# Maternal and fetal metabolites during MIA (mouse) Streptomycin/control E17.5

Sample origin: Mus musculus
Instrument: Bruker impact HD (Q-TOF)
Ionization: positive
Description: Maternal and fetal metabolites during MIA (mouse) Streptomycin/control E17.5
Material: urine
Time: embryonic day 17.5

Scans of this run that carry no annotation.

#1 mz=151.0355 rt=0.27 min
large: 76.0758. medium: 90.9742	128.0208	146.0295. small: 77.0783	82.0148	91.9766	110.0077	129.0220	148.0298.

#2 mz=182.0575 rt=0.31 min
large: 182.0591. medium: 123.0544	166.0532. small: 112.8931	123.0912	129.0565	144.8583	154.0463	159.9689	165.0609.

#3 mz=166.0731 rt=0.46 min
large: 120.0799	124.0507	149.0472. medium: 84.9595	118.9436	123.0448	123.0660	125.9883	143.9939	150.0240.

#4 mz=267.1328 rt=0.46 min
large: 136.0612	267.1331. medium: 130.0863	153.0617	202.9485. small: 143.0091	162.0935	201.7749	221.0194	265.0732.

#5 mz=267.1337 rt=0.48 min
large: 267.1341. medium: 136.0617. small: 84.0799	86.0633	115.0607	128.1035	130.0842	210.0733	212.0095	249.1147.

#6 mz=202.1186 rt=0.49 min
large: 202.1169. medium: 134.0839	158.1275	183.0830	186.0812. small: 116.9734	143.0115	156.0712	159.1332	174.1284.

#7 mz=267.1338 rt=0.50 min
large: 267.1335. medium: 136.0582	207.0216	225.1217. small: 96.0460	105.8709	136.0371	140.9830	180.1141	183.0116.

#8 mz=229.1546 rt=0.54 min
large: 229.1544. medium: 142.0859. small: 84.0832	113.9644	126.0917	133.0352	150.0137	168.0603	170.0667	184.1105.

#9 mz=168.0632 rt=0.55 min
large: 168.0659. medium: 102.9800	121.0288	124.0377	125.9857	126.9794	150.9844	151.0986	157.0139. small: 123.0569.

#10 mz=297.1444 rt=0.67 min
large: 166.0715	297.1437. medium: 126.0441	152.0500	153.0648	167.0634	170.0268	192.1067	267.8886. small: 155.0693.

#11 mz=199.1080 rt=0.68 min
large: 199.1096. medium: 110.9769	135.9465	140.0355	142.9986	146.0293	151.0523	157.1040	158.9648	181.0933.

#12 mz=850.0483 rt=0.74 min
large: 808.0007. medium: 675.9756	809.0048	850.0443. small: 162.0314	310.1382	543.9574	564.9648	655.9786	810.0178.

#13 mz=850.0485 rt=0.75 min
large: 807.9988. medium: 809.0110	850.0461. small: 176.0407	360.0063	409.3862	635.9824	655.9680	675.9861	709.5137.

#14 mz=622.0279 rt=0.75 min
large: 622.0362. medium: 137.0441	232.9225	246.9246	265.9394	302.8705	330.9169	337.9589	371.9839	540.0129.

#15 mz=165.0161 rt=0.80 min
large: 120.0803. medium: 95.1006	98.9818	136.9539	143.1520	143.9949	149.0820. small: 136.9950	147.0439	154.0299.

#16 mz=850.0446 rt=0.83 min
large: 808.0013. medium: 245.9291	543.9521	808.9991	850.0397. small: 168.0644	175.9890	228.9184	243.9373	655.9636.

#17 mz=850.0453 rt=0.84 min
large: 808.0087. medium: 809.0078. small: 212.9209	345.0864	451.9538	564.9733	590.9927	656.9750	675.9877	694.6615.

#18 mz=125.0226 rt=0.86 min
large: 125.0229. medium: 84.9602. small: 80.0495.

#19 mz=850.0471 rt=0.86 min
large: 808.0087	850.0434. medium: 583.9794. small: 190.0457	246.0711	309.1572	566.9877	593.0146	675.9771	807.9311.

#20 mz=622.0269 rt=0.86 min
large: 622.0246. medium: 477.9888	540.0145. small: 249.0080	290.0203	352.9979	353.9655	415.9743	475.8757	479.1273.

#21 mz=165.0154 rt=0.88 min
large: 120.0820. medium: 84.9601	98.9818	136.9536	165.0135. small: 124.0881	136.9298	147.0454	149.0669	161.0745.

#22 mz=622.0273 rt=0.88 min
large: 622.0271. medium: 540.0064. small: 250.9122	253.1216	361.0232	392.0109	408.9453	434.0118	533.9479	544.8101.

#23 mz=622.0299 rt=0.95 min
large: 622.0258. medium: 331.9567	399.1393. small: 296.9437	333.9582	351.9614	455.9955	461.4841	495.8135	540.0213.

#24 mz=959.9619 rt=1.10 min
large: 922.0135	959.9625. medium: 239.1140	250.9074	336.0721	352.0628	543.9070	789.9916	817.1024	958.0076.

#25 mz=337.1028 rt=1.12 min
large: 337.1059. medium: 164.9150	177.0294	200.0749	210.9691	267.0697	283.1677	292.8907	294.9719	335.1795.

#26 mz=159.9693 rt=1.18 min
large: 97.9703	159.9681. medium: 96.9720	100.0585	100.0779	113.9603	114.0907	128.9536	139.0005	141.9567.

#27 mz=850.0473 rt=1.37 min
large: 807.9973. medium: 563.9871	675.9908	807.9352	808.9919	850.0433. small: 245.9376	248.9094	388.9892	766.4612.

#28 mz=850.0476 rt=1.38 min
large: 807.9976. medium: 543.9545	808.9995	850.0523. small: 175.9868	258.0738	374.0175	657.2443	675.9838	750.4294.

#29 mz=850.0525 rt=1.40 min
large: 807.9966. medium: 809.0088	850.0436. small: 236.9682	245.9440	523.9667	563.9716	652.8805	729.4579	810.0060.

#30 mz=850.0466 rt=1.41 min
large: 808.0010. medium: 809.0072	850.0461. small: 378.9135	411.9366	543.9680	616.0544	675.9669	693.9290	807.8768.

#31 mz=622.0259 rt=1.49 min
large: 622.0297. medium: 540.0174. small: 208.9275	218.9318	250.8984	288.9317	413.9721	456.0690	558.0014	563.9539.

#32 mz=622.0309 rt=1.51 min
large: 622.0288. small: 184.9888	197.0117	217.0521	245.9371	285.9490	475.9978	508.8264	546.9883	560.5265.

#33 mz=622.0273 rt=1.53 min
large: 622.0309. medium: 182.9703	281.0852	283.9584	287.9449	329.9435	333.9434	432.0015. small: 446.9456	455.9787.

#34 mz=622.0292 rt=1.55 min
large: 622.0297. medium: 540.0062. small: 206.9739	250.9022	306.9759	350.9529	415.9671	429.1174	533.9666	540.9969.

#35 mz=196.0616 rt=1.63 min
large: 121.0269. medium: 84.9609	122.0360. small: 89.0605	120.0455	137.0447	138.0539	140.0294	192.9838.

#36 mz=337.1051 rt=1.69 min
large: 337.1054. medium: 121.0306	181.0329	184.9700	195.0247	243.0745	302.0873	321.0617	330.0530	335.3322.

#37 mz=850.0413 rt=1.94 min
large: 807.9962	850.0453. medium: 320.9251	675.9852	693.9971	809.0042. small: 364.0807	431.9609	468.9883	561.9559.

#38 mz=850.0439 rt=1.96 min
large: 808.0008. medium: 245.9370	563.9752	675.9730	808.9947	850.0511. small: 543.9653	676.9873	694.0060	709.3804.

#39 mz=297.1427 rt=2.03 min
large: 297.1447. medium: 125.0341	137.9103	173.9740	188.0371	269.9910. small: 134.0977	138.9695	172.9461	237.0841.

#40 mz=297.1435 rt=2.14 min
large: 297.1460. medium: 162.0231	178.9674	187.0227	193.1032	201.9243	218.0554	234.9057. small: 127.0584	295.1562.

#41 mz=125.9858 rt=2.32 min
large: 84.9599. small: 84.0821	99.0050	102.9752	120.9757.

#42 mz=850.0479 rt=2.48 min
large: 808.0004	850.0436. medium: 675.9794. small: 227.0924	359.9341	409.9565	655.9858	727.0170	809.0255	810.0233.

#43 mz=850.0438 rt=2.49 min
large: 808.0012	850.0427. medium: 294.0171	369.8546	543.9675	809.0012. small: 175.0065	423.8313	679.9841	789.0560.

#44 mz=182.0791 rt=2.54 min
large: 159.9697	182.0774. medium: 97.9682	113.9645	131.9745	135.0539	141.9584	177.9794. small: 124.0370	157.9725.

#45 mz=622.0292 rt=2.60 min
large: 622.0266. medium: 267.9424. small: 129.9481	266.9938	353.0851	415.9734	477.9892	500.9897	554.9946	558.0201.

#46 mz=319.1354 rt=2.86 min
large: 319.1348. medium: 159.0745	211.0834	220.1323	227.0847	231.1038	237.1602	317.1236. small: 127.0392	239.0891.

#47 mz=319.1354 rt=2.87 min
large: 319.1380. medium: 227.0868	317.0764. small: 198.1179	220.1437	227.1311	236.0314	241.1035	264.9698	305.1718.

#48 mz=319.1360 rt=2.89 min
large: 227.0919	319.1357. small: 115.0753	160.0956	161.1096	163.0391	227.0510	264.1179	300.0492	301.1557.

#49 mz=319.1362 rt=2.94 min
large: 319.1357. medium: 227.0878. small: 115.0337	138.0548	146.0603	155.0691	157.0746	211.0847	228.0916	317.1107.

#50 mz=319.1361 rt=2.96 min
large: 227.0884	319.1362. small: 85.0992	115.0351	174.9022	211.0890	228.0914	300.1432	301.1164	317.1099.

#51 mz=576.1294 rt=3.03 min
large: 415.0804. medium: 174.0236	192.0330	210.0438	228.0548	236.0208	254.0346	272.0426	397.0703	416.0862.

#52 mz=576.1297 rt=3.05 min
large: 415.0824. medium: 192.0334	210.0434	228.0554	236.0226	254.0349	345.1127	394.1192	397.0708	416.0800.

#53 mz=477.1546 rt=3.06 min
large: 136.0617	298.0972. medium: 299.0998. small: 119.0346	137.0659	145.0314	163.0450	202.0504	297.2275	300.0936.

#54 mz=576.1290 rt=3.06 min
large: 415.0823. medium: 192.0325	210.0454	228.0535	254.0335	397.0748	416.0873. small: 174.0240	236.0230	272.0438.

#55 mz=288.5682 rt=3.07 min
large: 105.0334	180.0652	210.0427	228.0533	254.0352. medium: 127.0392	164.0373	192.0342	236.0232	272.0443.

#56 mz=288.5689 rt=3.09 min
large: 105.0337	180.0663	210.0432	228.0544	254.0354. medium: 127.0387	181.0695	192.0335	229.0592	272.0464.

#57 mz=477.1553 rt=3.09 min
large: 136.0620	298.0975. medium: 299.0980. small: 137.0645	163.0412	180.0640	296.1192	300.0920	301.0923	346.1285.

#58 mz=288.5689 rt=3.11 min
large: 105.0339	180.0666	210.0447	228.0556	254.0332. medium: 127.0388	192.0306	255.0349	272.0405. small: 273.0497.

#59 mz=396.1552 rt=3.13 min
large: 144.0810	217.0974. medium: 210.0437	218.1041	219.0620	220.0583. small: 162.0212	192.0333	254.0358	272.0461.

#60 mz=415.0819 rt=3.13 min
large: 136.0612	281.0981. medium: 162.0412	208.0097	236.0913	239.0871	282.1028	325.0616	326.0668	413.2450.
